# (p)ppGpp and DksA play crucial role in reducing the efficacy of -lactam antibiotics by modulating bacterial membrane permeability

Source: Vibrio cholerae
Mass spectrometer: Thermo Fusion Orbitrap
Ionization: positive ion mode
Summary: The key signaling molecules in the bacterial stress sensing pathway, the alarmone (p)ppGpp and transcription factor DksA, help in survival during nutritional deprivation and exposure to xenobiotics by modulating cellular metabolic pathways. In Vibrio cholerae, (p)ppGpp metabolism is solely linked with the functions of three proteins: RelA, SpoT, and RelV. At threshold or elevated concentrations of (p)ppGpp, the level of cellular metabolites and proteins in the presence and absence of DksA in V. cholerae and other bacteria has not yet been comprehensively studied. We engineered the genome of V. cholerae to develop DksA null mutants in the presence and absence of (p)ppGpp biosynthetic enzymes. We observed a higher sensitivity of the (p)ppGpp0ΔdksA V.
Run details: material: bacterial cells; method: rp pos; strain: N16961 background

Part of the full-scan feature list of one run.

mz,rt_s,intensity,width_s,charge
416.3559,667,3.4e4,7,-
749.5162,667,9.2e3,13,-
592.5663,667,7.5e3,11,-
690.7373,669,3.1e4,27,-
336.3109,669,2.0e4,11,-
680.4885,669,1.5e4,7,-
690.7268,671,2.7e4,23,-
247.2057,671,2.3e4,7,-
414.3580,671,1.9e4,12,-
532.0000,671,1.2e4,34,-
403.7378,671,1.0e4,21,-
469.3129,671,1.0e4,7,-
273.2214,671,9.8e3,34,-
653.5822,673,3.3e4,20,1
710.9843,673,2.0e4,20,-
718.9670,673,1.7e4,16,-
790.4307,673,1.3e4,28,-
708.9737,673,8.0e3,9,-
758.4795,673,7.9e3,20,-
410.0505,673,7.0e3,16,-
690.7016,675,2.0e4,21,-
689.4460,675,1.6e4,21,-
691.2827,675,1.5e4,27,-
283.2033,675,1.4e4,9,-
374.7148,675,8.8e3,12,-
315.2319,675,6.2e3,9,-
167.1067,675,5.9e3,16,-
303.2319,675,5.0e3,7,-
507.2697,676,3.6e4,9,-
449.2666,676,2.9e4,9,-
678.4722,676,2.4e4,25,-
393.2403,676,2.3e4,7,-
357.7404,676,2.1e4,21,-
690.3178,676,1.5e4,12,1
716.9643,676,7.6e3,11,-
691.0799,676,7.2e3,12,-
312.3262,678,2.5e4,9,-
172.7505,678,2.4e4,18,-
584.4367,678,2.3e4,7,-
531.4986,678,1.6e4,37,-
